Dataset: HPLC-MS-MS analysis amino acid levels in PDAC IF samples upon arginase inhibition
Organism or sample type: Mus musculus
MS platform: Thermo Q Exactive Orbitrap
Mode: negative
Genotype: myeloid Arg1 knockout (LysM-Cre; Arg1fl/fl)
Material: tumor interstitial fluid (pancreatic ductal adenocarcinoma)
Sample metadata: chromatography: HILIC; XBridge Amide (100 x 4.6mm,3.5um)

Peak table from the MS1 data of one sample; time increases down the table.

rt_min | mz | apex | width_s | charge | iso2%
0.11 | 153.8687 | 2.2e5 | 12 | - | -
0.11 | 155.8658 | 1.3e5 | 12 | - | -
0.11 | 130.9923 | 5.0e4 | 11 | - | -
0.11 | 157.8627 | 2.5e4 | 12 | - | -
0.23 | 214.8328 | 1.9e4 | 14 | - | -
0.26 | 120.0383 | 1.5e5 | 44 | - | -
0.26 | 99.0086 | 2.2e4 | 18 | - | -
0.29 | 169.8341 | 4.5e5 | 107 | - | -
0.29 | 167.8369 | 3.5e5 | 101 | - | -
0.34 | 73.0296 | 4.9e5 | 9 | - | -
0.36 | 158.9391 | 6.5e5 | 29 | - | -
0.36 | 156.9843 | 4.8e4 | 57 | - | -
0.47 | 171.8317 | 2.2e5 | 90 | - | -
0.47 | 158.8710 | 1.1e5 | 51 | - | -
0.47 | 141.0118 | 6.7e4 | 35 | - | -
0.47 | 162.8663 | 3.3e4 | 63 | - | -
0.47 | 174.9342 | 2.2e4 | 124 | - | -
0.56 | 105.0192 | 6.6e4 | 20 | - | -
0.59 | 83.0254 | 3.6e5 | 12 | - | -
0.59 | 272.8831 | 4.4e4 | 138 | - | -
0.59 | 114.9342 | 4.2e4 | 188 | - | -
0.59 | 99.0086 | 2.3e4 | 55 | - | -
0.64 | 156.9856 | 4.8e4 | 25 | - | -
0.64 | 114.9208 | 2.1e4 | 18 | - | -
0.67 | 61.9883 | 8.9e5 | 38 | - | -
0.67 | 73.0296 | 4.8e5 | 21 | - | -
0.67 | 160.8684 | 6.9e4 | 86 | - | -
0.67 | 270.8983 | 1.7e4 | 167 | - | -
0.69 | 69.0095 | 2.4e5 | 41 | - | -
0.69 | 236.9529 | 1.2e5 | 173 | - | -
0.77 | 83.0254 | 3.7e5 | 15 | - | -
0.79 | 156.9980 | 7.1e4 | 23 | - | -
0.87 | 141.0360 | 1.8e4 | 48 | - | -
0.87 | 156.9188 | 1.7e4 | 149 | - | -
0.90 | 250.9816 | 2.3e5 | 164 | - | -
0.90 | 119.0307 | 2.8e4 | 58 | - | -
0.90 | 237.9525 | 1.8e4 | 168 | - | -
0.95 | 83.0254 | 3.8e5 | 6 | - | -
0.95 | 105.0193 | 6.8e4 | 23 | - | -
0.97 | 61.0203 | 4.3e4 | 12 | - | -
